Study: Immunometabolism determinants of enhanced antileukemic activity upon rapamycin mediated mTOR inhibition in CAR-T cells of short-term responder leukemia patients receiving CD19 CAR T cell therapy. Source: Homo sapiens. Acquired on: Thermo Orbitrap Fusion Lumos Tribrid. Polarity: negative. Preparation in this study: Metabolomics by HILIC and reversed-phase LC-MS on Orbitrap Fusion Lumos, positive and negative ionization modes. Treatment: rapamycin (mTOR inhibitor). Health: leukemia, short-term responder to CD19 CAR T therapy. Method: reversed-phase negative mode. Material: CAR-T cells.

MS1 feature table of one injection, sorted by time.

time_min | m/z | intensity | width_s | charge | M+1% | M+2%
9.22 | 311.9125 | 7.2e5 | 6 | - | - | -
9.22 | 313.9095 | 6.3e5 | 6 | - | - | -
9.22 | 575.0920 | 1.1e5 | 6 | - | - | -
9.22 | 368.0913 | 1.0e5 | 6 | - | - | -
9.22 | 293.9981 | 7.7e4 | 8 | - | - | -
9.22 | 279.9296 | 7.0e4 | 6 | - | - | -
9.23 | 240.9668 | 2.8e5 | 7 | - | - | -
9.23 | 197.8080 | 1.9e5 | 6 | - | - | -
9.23 | 195.8109 | 1.6e5 | 7 | - | - | -
9.23 | 424.0479 | 1.5e5 | 7 | - | - | -
9.23 | 267.9982 | 1.2e5 | 8 | - | - | -
9.23 | 166.0510 | 9.5e4 | 25 | - | - | -
9.24 | 235.0232 | 3.4e5 | 8 | - | - | -
9.24 | 345.9757 | 1.5e5 | 8 | - | - | -
9.24 | 335.9470 | 1.0e5 | 8 | - | - | -
9.24 | 308.9860 | 8.8e4 | 8 | - | - | -
9.25 | 231.0110 | 1.3e5 | 9 | - | - | -
9.25 | 318.9831 | 1.1e5 | 5 | - | - | -
9.25 | 363.9807 | 9.4e4 | 9 | - | - | -
9.25 | 326.9910 | 7.5e4 | 9 | - | - | -
9.26 | 303.0107 | 7.8e4 | 5 | - | - | -
9.27 | 309.0277 | 9.4e4 | 4 | - | - | -
9.29 | 365.1353 | 6.5e4 | 5 | - | - | -
9.30 | 162.8392 | 3.7e5 | 93 | - | - | -
9.32 | 170.9416 | 2.4e5 | 68 | - | - | -
9.32 | 172.9372 | 1.4e5 | 85 | - | - | -
9.33 | 180.9735 | 7.1e5 | 118 | 1 | 4 | -
9.33 | 197.9402 | 2.0e5 | 71 | - | - | -
9.33 | 199.9363 | 1.3e5 | 81 | - | - | -
9.33 | 188.9077 | 9.7e4 | 53 | - | - | -
9.35 | 181.0507 | 1.1e5 | 4 | - | - | -
9.38 | 334.9113 | 9.4e4 | 68 | - | - | -
9.40 | 342.0878 | 1.7e5 | 4 | 1 | 13 | -
9.40 | 134.0473 | 1.0e5 | 6 | - | - | -
9.41 | 230.9559 | 1.7e5 | 113 | - | - | -
9.41 | 200.9332 | 1.5e5 | 73 | - | - | -
9.41 | 248.9188 | 1.5e5 | 65 | - | - | -
9.41 | 152.9786 | 1.1e5 | 78 | - | - | -
9.41 | 154.9743 | 9.6e4 | 101 | - | - | -
9.41 | 154.9466 | 7.0e4 | 71 | - | - | -
